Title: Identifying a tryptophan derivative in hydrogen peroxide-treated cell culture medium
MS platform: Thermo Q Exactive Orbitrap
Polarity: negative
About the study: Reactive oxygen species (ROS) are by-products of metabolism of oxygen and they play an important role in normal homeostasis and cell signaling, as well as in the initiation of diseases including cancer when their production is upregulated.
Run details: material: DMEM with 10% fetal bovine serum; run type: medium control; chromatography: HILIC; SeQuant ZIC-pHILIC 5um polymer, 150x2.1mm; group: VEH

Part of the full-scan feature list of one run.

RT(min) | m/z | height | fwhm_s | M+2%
11.30 | 163.062 | 1.5e5 | 10 | -
11.30 | 122.035 | 1.0e5 | 8 | -
11.30 | 134.035 | 1.0e5 | 13 | -
11.30 | 136.051 | 1.0e5 | 8 | -
11.30 | 120.056 | 8.3e4 | 6 | -
11.30 | 110.035 | 7.4e4 | 6 | -
11.30 | 186.078 | 7.2e4 | 10 | -
11.30 | 82.029 | 6.4e4 | 10 | -
11.30 | 105.045 | 5.9e4 | 8 | -
11.30 | 68.013 | 5.0e4 | 23 | -
11.30 | 905.081 | 2.9e4 | 24 | -
11.30 | 305.119 | 2.3e4 | 15 | -
11.33 | 309.132 | 2.0e5 | 11 | -
11.33 | 134.048 | 1.4e5 | 6 | -
11.33 | 307.125 | 6.2e4 | 11 | -
11.33 | 148.019 | 5.9e4 | 15 | -
11.33 | 321.101 | 4.8e4 | 10 | -
11.33 | 193.035 | 4.3e4 | 18 | -
11.33 | 151.128 | 4.3e4 | 15 | -
11.33 | 189.018 | 4.0e4 | 12 | -
11.33 | 320.098 | 3.9e4 | 10 | -
11.33 | 135.055 | 3.8e4 | 17 | -
11.33 | 152.025 | 3.2e4 | 12 | -
11.33 | 299.119 | 3.0e4 | 6 | -
11.35 | 149.089 | 2.1e5 | 11 | 11
11.35 | 149.023 | 2.0e5 | 9 | -
11.35 | 325.115 | 1.6e5 | 12 | -
11.35 | 171.037 | 1.5e5 | 15 | -
11.35 | 323.108 | 1.1e5 | 10 | -
11.35 | 150.961 | 9.4e4 | 9 | -
11.35 | 207.020 | 8.8e4 | 13 | -
11.35 | 191.042 | 8.1e4 | 16 | -
11.35 | 146.078 | 8.0e4 | 10 | -
11.35 | 301.126 | 7.5e4 | 6 | -
11.35 | 263.055 | 6.2e4 | 8 | -
11.35 | 94.963 | 5.7e4 | 25 | -
11.35 | 172.040 | 5.2e4 | 13 | -
11.35 | 106.089 | 5.1e4 | 10 | -
11.35 | 252.110 | 4.8e4 | 10 | -
11.35 | 189.035 | 3.7e4 | 10 | -
11.35 | 353.547 | 3.6e4 | 22 | -
11.35 | 148.956 | 3.3e4 | 12 | -
11.35 | 279.347 | 3.0e4 | 28 | -
11.35 | 157.133 | 2.7e4 | 24 | -
11.35 | 133.889 | 2.6e4 | 27 | -
11.35 | 115.445 | 2.5e4 | 36 | -
11.35 | 136.039 | 2.4e4 | 23 | -
11.38 | 107.065 | 1.9e5 | 12 | -
11.38 | 303.133 | 1.0e5 | 12 | -
11.38 | 93.034 | 7.8e4 | 289 | -
11.38 | 294.052 | 6.9e4 | 10 | -
11.38 | 482.186 | 6.2e4 | 7 | -
11.38 | 168.027 | 5.6e4 | 13 | -
11.38 | 481.183 | 5.5e4 | 9 | -
11.38 | 169.030 | 4.7e4 | 16 | -
11.38 | 135.059 | 4.6e4 | 19 | -
11.38 | 170.034 | 4.5e4 | 12 | -
11.38 | 483.189 | 4.4e4 | 9 | -
11.38 | 86.024 | 4.2e4 | 156 | -
11.38 | 461.775 | 3.5e4 | 27 | -
11.38 | 205.013 | 3.3e4 | 13 | -
11.38 | 628.523 | 2.9e4 | 29 | -
11.38 | 154.063 | 2.9e4 | 14 | -
11.38 | 223.084 | 2.9e4 | 9 | -
11.38 | 322.105 | 2.8e4 | 8 | -
11.38 | 100.566 | 2.7e4 | 16 | -
11.38 | 166.017 | 2.7e4 | 11 | -
11.38 | 226.271 | 2.6e4 | 20 | -
11.38 | 151.573 | 2.2e4 | 10 | -
11.41 | 149.087 | 2.1e5 | 7 | 11
11.41 | 486.200 | 1.6e5 | 9 | -
11.41 | 484.193 | 1.2e5 | 9 | -
11.41 | 335.126 | 1.2e5 | 10 | -
11.41 | 152.066 | 1.1e5 | 13 | -
11.41 | 150.052 | 1.0e5 | 13 | -
11.41 | 669.267 | 8.9e4 | 7 | -
11.41 | 146.077 | 8.1e4 | 12 | -
11.41 | 180.060 | 7.1e4 | 7 | -
11.41 | 147.080 | 6.9e4 | 9 | -
11.41 | 147.016 | 6.9e4 | 15 | -
11.41 | 106.088 | 4.7e4 | 13 | -
11.41 | 667.260 | 4.7e4 | 9 | -
11.41 | 133.078 | 3.7e4 | 15 | -
11.41 | 78.971 | 3.4e4 | 15 | -
11.41 | 152.092 | 3.2e4 | 9 | -
11.41 | 153.109 | 3.2e4 | 10 | -
11.41 | 100.039 | 2.9e4 | 27 | -
11.41 | 214.832 | 2.9e4 | 31 | -
11.41 | 346.140 | 2.7e4 | 13 | -
11.41 | 494.160 | 2.4e4 | 14 | -
11.41 | 187.002 | 2.2e4 | 25 | -
11.44 | 96.986 | 1.7e5 | 14 | -
11.44 | 244.127 | 1.7e5 | 14 | -
11.44 | 243.075 | 1.6e5 | 14 | -
11.44 | 356.111 | 1.4e5 | 12 | -
11.44 | 517.196 | 1.1e5 | 10 | -
11.44 | 218.035 | 1.1e5 | 14 | -
11.44 | 91.039 | 9.4e4 | 41 | -
11.44 | 182.102 | 9.3e4 | 17 | -
11.44 | 151.163 | 9.2e4 | 7 | -
11.44 | 700.263 | 7.9e4 | 8 | -
11.44 | 200.069 | 6.5e4 | 8 | -
11.44 | 354.104 | 5.0e4 | 10 | -
11.44 | 242.080 | 4.0e4 | 9 | -
11.44 | 539.178 | 3.7e4 | 8 | -
11.44 | 515.189 | 3.4e4 | 10 | -
11.44 | 412.107 | 3.3e4 | 10 | -
11.44 | 353.551 | 3.1e4 | 10 | -
11.44 | 88.388 | 2.1e4 | 24 | -
11.47 | 132.056 | 1.8e5 | 8 | -
11.47 | 145.051 | 1.6e5 | 7 | -
11.47 | 123.992 | 1.4e5 | 17 | -
11.47 | 226.048 | 1.2e5 | 17 | -
11.47 | 122.035 | 1.1e5 | 7 | -
11.47 | 121.051 | 8.4e4 | 8 | -
11.47 | 103.998 | 7.9e4 | 94 | -
11.47 | 150.961 | 6.8e4 | 7 | -
11.47 | 171.067 | 5.9e4 | 7 | -
11.47 | 90.009 | 5.6e4 | 11 | -
11.47 | 147.067 | 4.7e4 | 8 | -
11.47 | 118.040 | 4.0e4 | 8 | -
11.47 | 133.060 | 4.0e4 | 13 | -
11.47 | 102.623 | 3.7e4 | 8 | -
11.47 | 328.042 | 3.7e4 | 14 | -
11.47 | 244.267 | 3.6e4 | 6 | -
11.47 | 177.077 | 3.5e4 | 11 | -
11.47 | 220.032 | 3.3e4 | 17 | -
11.47 | 154.026 | 3.2e4 | 17 | -
11.47 | 158.046 | 3.1e4 | 8 | -
11.47 | 149.154 | 3.1e4 | 12 | -
11.47 | 222.038 | 2.2e4 | 17 | -
11.50 | 96.986 | 1.3e5 | 15 | -
11.50 | 245.056 | 9.1e4 | 14 | -
11.50 | 182.104 | 7.4e4 | 8 | -
11.50 | 278.047 | 6.6e4 | 17 | -
11.50 | 461.113 | 5.1e4 | 14 | -
11.50 | 306.051 | 4.4e4 | 11 | -
11.50 | 610.193 | 4.2e4 | 10 | -
11.50 | 183.055 | 4.0e4 | 14 | -
11.50 | 243.852 | 3.9e4 | 9 | -
11.50 | 125.000 | 3.2e4 | 11 | -
11.50 | 78.971 | 2.9e4 | 11 | -
11.50 | 343.091 | 2.5e4 | 10 | -
11.50 | 307.080 | 2.4e4 | 35 | -
11.52 | 180.951 | 1.1e5 | 18 | -
11.52 | 449.108 | 8.8e4 | 12 | -
11.52 | 322.037 | 7.2e4 | 18 | -
11.52 | 266.041 | 6.1e4 | 15 | -
11.52 | 118.950 | 5.5e4 | 15 | -
11.52 | 137.103 | 3.4e4 | 74 | -
11.52 | 443.103 | 3.3e4 | 10 | -
11.52 | 238.016 | 3.1e4 | 18 | -
11.52 | 141.054 | 2.6e4 | 16 | -
11.52 | 247.067 | 2.2e4 | 14 | -
11.54 | 272.054 | 1.2e5 | 13 | -
11.54 | 243.991 | 1.0e5 | 16 | -
11.54 | 182.015 | 5.8e4 | 10 | -
11.54 | 136.949 | 3.4e4 | 20 | -
11.54 | 266.029 | 2.9e4 | 15 | -
11.54 | 136.961 | 2.7e4 | 12 | -
11.54 | 116.025 | 2.7e4 | 12 | -
11.54 | 136.862 | 2.4e4 | 10 | -
11.54 | 180.975 | 2.2e4 | 13 | -
11.57 | 244.129 | 1.5e5 | 14 | -
11.57 | 74.024 | 1.1e5 | 4 | -
11.57 | 174.946 | 8.9e4 | 18 | -
11.57 | 160.061 | 2.4e4 | 11 | -
11.59 | 136.072 | 1.4e5 | 6 | -
11.59 | 116.071 | 1.1e5 | 129 | -
11.59 | 558.066 | 9.3e4 | 13 | -
11.59 | 91.039 | 8.8e4 | 9 | -
11.59 | 134.064 | 5.5e4 | 11 | -
11.59 | 159.029 | 4.1e4 | 18 | -
11.61 | 136.013 | 1.7e5 | 7 | -
11.61 | 137.010 | 7.7e4 | 7 | -
11.61 | 137.068 | 6.4e4 | 11 | -
11.61 | 320.107 | 5.8e4 | 12 | -
11.61 | 315.097 | 3.6e4 | 10 | -
11.64 | 319.110 | 1.4e5 | 12 | -
11.64 | 118.032 | 9.6e4 | 14 | -
11.64 | 93.018 | 6.4e4 | 23 | -
11.64 | 317.103 | 5.3e4 | 12 | -
11.64 | 132.002 | 4.8e4 | 16 | -
11.64 | 247.039 | 3.5e4 | 13 | -
11.64 | 316.100 | 3.4e4 | 9 | -
11.64 | 318.107 | 2.8e4 | 12 | -
11.64 | 321.131 | 2.2e4 | 10 | -
11.66 | 300.049 | 1.1e5 | 17 | 14
11.66 | 115.003 | 5.8e4 | 19 | -
11.66 | 117.009 | 5.6e4 | 14 | -
11.66 | 156.018 | 5.1e4 | 13 | -
11.66 | 190.017 | 4.3e4 | 7 | -
11.66 | 116.025 | 4.2e4 | 7 | -
11.66 | 154.011 | 4.0e4 | 12 | -
11.66 | 341.092 | 3.1e4 | 11 | -
11.66 | 116.006 | 2.7e4 | 14 | -
11.66 | 192.000 | 2.5e4 | 10 | -
11.66 | 295.077 | 2.2e4 | 9 | -
11.66 | 296.074 | 2.2e4 | 6 | -
11.68 | 158.025 | 1.4e5 | 12 | -
